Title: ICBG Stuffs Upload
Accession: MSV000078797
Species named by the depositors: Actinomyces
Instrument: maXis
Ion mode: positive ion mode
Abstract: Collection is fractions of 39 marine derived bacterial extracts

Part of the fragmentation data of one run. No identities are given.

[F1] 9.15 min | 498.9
46.2, 14; 48.3, 14; 123.1, 24; 144.9, 17; 149.1, 14; 159.0, 100; 162.9, 22; 184.9, 26; 186.9, 15; 208.7, 20; 227.0, 72; 229.0, 17; 230.9, 18; 251.1, 16; 253.1, 18; 261.1, 22; 291.2, 18; 326.9, 16; 366.9, 17; 457.3, 15; 496.4, 18; 497.3, 19

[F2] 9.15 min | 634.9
62.6, 10; 62.7, 8; 76.8, 10; 84.0, 9; 91.0, 8; 100.1, 9; 103.7, 10; 139.3, 11; 155.3, 8; 159.0, 73; 160.0, 10; 161.0, 12; 210.6, 9; 217.1, 9; 227.0, 100; 296.9, 8; 340.4, 9; 366.9, 11; 474.9, 9; 497.3, 8; 517.5, 9; 545.3, 9

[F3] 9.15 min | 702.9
55.7, 5; 80.4, 5; 92.2, 5; 133.3, 5; 134.1, 6; 159.0, 50; 179.0, 5; 192.9, 5; 227.0, 100; 229.0, 7; 294.6, 5; 294.9, 9; 336.9, 5; 338.9, 6; 362.9, 13; 389.9, 5; 430.9, 8; 578.4, 5; 669.5, 5; 670.5, 6; 672.4, 6; 702.5, 5

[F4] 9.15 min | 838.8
91.0, 4; 106.9, 4; 134.0, 5; 135.0, 5; 158.2, 4; 159.0, 28; 226.7, 5; 226.9, 100; 228.0, 7; 279.0, 4; 287.0, 9; 294.9, 9; 305.0, 4; 362.9, 27; 403.3, 4; 422.9, 4; 430.9, 18; 432.9, 5; 563.3, 4; 634.9, 5; 791.8, 4; 807.3, 5

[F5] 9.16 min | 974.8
79.6, 7; 92.7, 7; 106.8, 9; 112.3, 6; 135.0, 8; 158.9, 7; 159.0, 15; 226.9, 7; 226.9, 100; 228.0, 8; 294.9, 14; 311.1, 7; 362.9, 60; 366.9, 7; 403.0, 9; 430.9, 50; 431.9, 8; 465.2, 7; 498.9, 11; 499.0, 7; 499.9, 7; 566.9, 8

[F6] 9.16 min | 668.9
95.6, 17; 139.5, 19; 159.0, 74; 160.9, 18; 227.0, 100; 261.0, 20; 265.2, 18; 284.0, 17; 301.2, 17; 311.3, 24; 312.3, 17; 317.2, 18; 325.2, 22; 329.2, 23; 357.2, 18; 362.9, 38; 365.3, 17; 371.2, 17; 434.9, 19; 501.4, 18; 519.9, 18; 651.5, 17

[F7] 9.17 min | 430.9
77.3, 34; 91.0, 31; 106.1, 33; 123.1, 35; 159.0, 100; 159.5, 19; 160.0, 22; 161.0, 26; 161.1, 27; 164.2, 22; 169.1, 25; 227.0, 61; 239.1, 27; 243.1, 23; 282.9, 26; 283.2, 20; 309.2, 20; 311.3, 28; 322.9, 28; 331.0, 30; 431.2, 27; 431.3, 23

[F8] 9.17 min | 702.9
62.7, 8; 104.0, 7; 131.0, 8; 159.0, 94; 160.0, 9; 173.6, 7; 227.0, 100; 228.0, 18; 229.0, 9; 242.9, 8; 257.5, 8; 362.9, 21; 396.2, 9; 430.9, 8; 438.3, 7; 496.3, 8; 611.6, 8; 639.6, 7; 669.4, 8; 670.5, 9; 670.9, 8; 671.4, 9

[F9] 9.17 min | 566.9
53.4, 10; 89.7, 10; 91.0, 22; 120.2, 12; 157.1, 9; 159.0, 81; 160.0, 10; 162.5, 9; 162.9, 14; 175.1, 9; 184.9, 13; 224.6, 10; 227.0, 100; 229.0, 9; 287.0, 9; 298.9, 12; 366.9, 12; 385.2, 9; 469.4, 9; 487.4, 10; 563.4, 9; 565.3, 10

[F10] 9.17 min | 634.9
48.9, 5; 67.8, 5; 71.5, 5; 131.2, 5; 153.3, 5; 156.9, 5; 158.9, 5; 159.0, 43; 179.1, 5; 182.2, 5; 195.1, 5; 227.0, 100; 228.0, 7; 229.0, 5; 294.9, 5; 320.9, 5; 362.9, 11; 369.3, 5; 498.8, 4; 565.1, 4; 581.4, 5; 622.5, 5

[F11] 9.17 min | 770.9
48.7, 5; 54.6, 4; 71.8, 5; 72.6, 4; 91.0, 8; 148.7, 6; 159.0, 33; 227.0, 100; 227.9, 7; 273.2, 5; 294.9, 5; 295.9, 5; 301.1, 6; 305.2, 5; 362.9, 24; 363.9, 5; 380.9, 5; 414.3, 5; 430.9, 6; 558.4, 4; 566.9, 5; 767.7, 5

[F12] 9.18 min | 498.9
91.0, 16; 102.9, 11; 109.1, 16; 115.0, 15; 144.9, 15; 159.0, 100; 162.9, 15; 184.9, 13; 212.9, 14; 226.9, 36; 227.0, 12; 228.0, 13; 229.0, 12; 298.9, 16; 319.2, 11; 325.1, 14; 366.9, 16; 367.9, 11; 398.2, 15; 467.3, 15; 469.4, 11; 496.8, 12

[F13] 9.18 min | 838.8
92.8, 5; 145.8, 4; 159.0, 32; 190.1, 4; 215.5, 5; 227.0, 100; 229.0, 5; 284.4, 4; 287.0, 16; 294.9, 12; 362.9, 21; 388.3, 4; 403.2, 4; 430.9, 14; 436.9, 4; 498.9, 4; 634.9, 5; 702.9, 4; 770.6, 4; 801.0, 4; 813.9, 5; 835.7, 4

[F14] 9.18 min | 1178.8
67.6, 32; 68.3, 32; 118.2, 41; 135.0, 37; 159.0, 80; 227.0, 100; 229.0, 50; 239.7, 37; 308.1, 32; 362.9, 51; 363.2, 35; 430.9, 95; 477.2, 32; 498.9, 61; 566.9, 48; 568.9, 37; 634.9, 37; 702.9, 44; 832.3, 37; 862.0, 39; 939.9, 38; 1146.4, 33

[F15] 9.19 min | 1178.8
54.5, 17; 143.0, 19; 159.0, 35; 219.5, 18; 227.0, 88; 227.0, 18; 294.9, 27; 309.0, 17; 310.9, 16; 362.9, 66; 430.9, 100; 431.9, 30; 445.0, 20; 455.2, 17; 498.9, 21; 566.9, 24; 633.8, 17; 757.2, 20; 769.7, 16; 770.8, 17; 849.8, 17; 1123.6, 16

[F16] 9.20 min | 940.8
148.1, 19; 159.0, 52; 185.7, 19; 195.1, 23; 226.9, 100; 261.1, 25; 278.2, 19; 287.0, 20; 327.0, 19; 362.9, 31; 363.0, 20; 376.9, 23; 403.2, 22; 430.9, 30; 453.1, 23; 502.9, 22; 558.8, 19; 569.2, 19; 591.2, 20; 598.4, 19; 666.9, 25; 705.0, 19

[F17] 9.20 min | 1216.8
79.4, 36; 80.4, 41; 159.0, 37; 217.7, 42; 227.0, 50; 227.0, 100; 294.9, 27; 362.9, 42; 430.9, 32; 465.2, 34; 566.9, 40; 634.9, 27; 660.7, 29; 694.8, 35; 697.2, 28; 789.6, 38; 832.8, 28; 844.7, 27; 915.0, 28; 1178.2, 30; 1214.1, 27; 1216.8, 96

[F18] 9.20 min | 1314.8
97.3, 30; 122.9, 29; 227.0, 100; 228.0, 56; 242.9, 29; 319.2, 27; 359.1, 28; 362.9, 32; 363.0, 32; 430.9, 73; 432.9, 32; 444.4, 32; 566.9, 40; 641.1, 32; 686.1, 28; 702.9, 37; 716.8, 33; 957.5, 28; 984.4, 32; 1218.7, 31; 1250.6, 33; 1260.9, 29

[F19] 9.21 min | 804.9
138.9, 27; 147.1, 33; 159.0, 27; 162.9, 24; 187.1, 38; 227.0, 100; 256.9, 29; 265.1, 27; 362.9, 33; 364.8, 27; 370.9, 27; 376.8, 27; 409.9, 29; 417.4, 26; 433.1, 25; 488.9, 27; 552.0, 25; 564.0, 26; 638.9, 26; 734.3, 27; 763.6, 29; 803.0, 33

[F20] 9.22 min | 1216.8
159.0, 48; 226.9, 51; 242.9, 24; 257.4, 22; 302.3, 27; 352.8, 24; 430.9, 38; 430.9, 22; 498.9, 25; 538.8, 26; 566.9, 23; 567.9, 24; 578.4, 24; 856.7, 25; 866.4, 27; 925.7, 24; 949.5, 25; 1156.8, 28; 1194.9, 22; 1213.5, 22; 1216.7, 100; 1216.9, 24

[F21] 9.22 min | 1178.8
141.2, 19; 159.0, 33; 172.2, 19; 227.0, 100; 228.0, 24; 242.9, 25; 244.2, 23; 264.1, 21; 269.1, 22; 309.0, 22; 327.0, 24; 362.9, 66; 430.9, 29; 445.0, 21; 463.0, 20; 498.9, 41; 566.9, 21; 634.9, 33; 635.9, 27; 660.8, 19; 702.9, 19; 1000.3, 20

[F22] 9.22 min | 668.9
102.3, 21; 159.0, 26; 181.1, 22; 185.6, 20; 217.8, 25; 227.0, 100; 275.2, 21; 277.2, 21; 278.9, 23; 279.2, 21; 303.9, 23; 309.3, 27; 311.3, 20; 329.2, 31; 333.5, 20; 362.9, 21; 401.2, 22; 466.8, 22; 467.4, 20; 505.4, 34; 645.1, 21; 649.1, 27

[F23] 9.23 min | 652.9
131.1, 40; 134.3, 34; 174.9, 77; 175.0, 36; 227.0, 100; 230.9, 38; 263.1, 33; 308.9, 33; 315.0, 35; 340.8, 44; 380.8, 37; 424.8, 38; 443.8, 34; 461.4, 43; 498.5, 33; 568.5, 44; 584.3, 37; 586.3, 36; 603.7, 47; 607.5, 38; 623.9, 36; 637.7, 38

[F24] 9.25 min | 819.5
52.0, 24; 55.3, 32; 68.7, 21; 94.6, 26; 159.0, 25; 165.5, 22; 185.1, 27; 227.1, 28; 271.2, 31; 283.0, 100; 284.0, 28; 337.1, 21; 401.2, 20; 409.3, 23; 415.3, 22; 458.8, 21; 538.5, 24; 587.3, 20; 716.8, 22; 752.5, 21; 781.4, 28; 816.1, 26

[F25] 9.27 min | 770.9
137.1, 33; 159.0, 47; 161.0, 33; 170.6, 33; 185.1, 25; 223.1, 32; 224.9, 31; 227.0, 100; 280.9, 27; 293.2, 29; 294.9, 26; 362.9, 35; 371.1, 26; 413.3, 30; 435.4, 29; 477.4, 27; 479.9, 27; 493.2, 27; 519.7, 29; 597.5, 27; 613.5, 27; 653.7, 28

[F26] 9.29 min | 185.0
51.2, 25; 59.7, 28; 71.7, 36; 94.5, 21; 98.0, 29; 99.0, 55; 101.0, 43; 105.3, 30; 108.5, 36; 115.0, 22; 116.9, 20; 117.0, 100; 119.0, 31; 120.0, 25; 127.0, 59; 128.7, 22; 129.0, 46; 131.0, 20; 132.9, 34; 134.4, 26; 149.0, 25; 151.0, 41

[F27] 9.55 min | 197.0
59.8, 32; 88.7, 26; 91.4, 32; 94.1, 39; 108.9, 33; 117.0, 31; 118.0, 25; 121.0, 65; 122.0, 30; 129.4, 31; 133.0, 30; 135.9, 25; 138.9, 47; 139.0, 28; 139.0, 37; 148.4, 33; 157.0, 50; 157.0, 28; 172.0, 28; 175.0, 100; 177.0, 52; 179.1, 28

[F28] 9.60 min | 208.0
51.4, 33; 103.5, 37; 112.9, 31; 120.9, 52; 123.0, 41; 128.9, 38; 132.4, 39; 132.9, 36; 132.9, 31; 138.0, 35; 139.0, 41; 146.0, 31; 157.0, 100; 157.3, 37; 160.4, 51; 160.9, 31; 165.0, 40; 165.5, 44; 168.9, 37; 171.9, 43; 186.9, 38; 194.9, 36

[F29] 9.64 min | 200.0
87.2, 31; 106.4, 38; 119.7, 30; 121.0, 41; 122.0, 33; 123.0, 33; 123.0, 31; 132.0, 29; 133.9, 49; 138.0, 32; 139.0, 47; 141.0, 77; 142.0, 31; 151.0, 28; 157.0, 50; 159.0, 88; 161.0, 33; 165.0, 29; 175.0, 100; 176.0, 40; 177.0, 69; 178.9, 28

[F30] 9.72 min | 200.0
55.3, 23; 72.6, 19; 74.4, 19; 86.1, 19; 116.0, 19; 117.0, 25; 117.9, 21; 121.0, 21; 122.9, 35; 135.2, 18; 138.7, 19; 139.0, 33; 141.0, 100; 157.0, 27; 159.0, 19; 160.9, 20; 162.0, 26; 167.0, 18; 175.0, 35; 177.0, 30; 182.1, 20; 191.9, 20
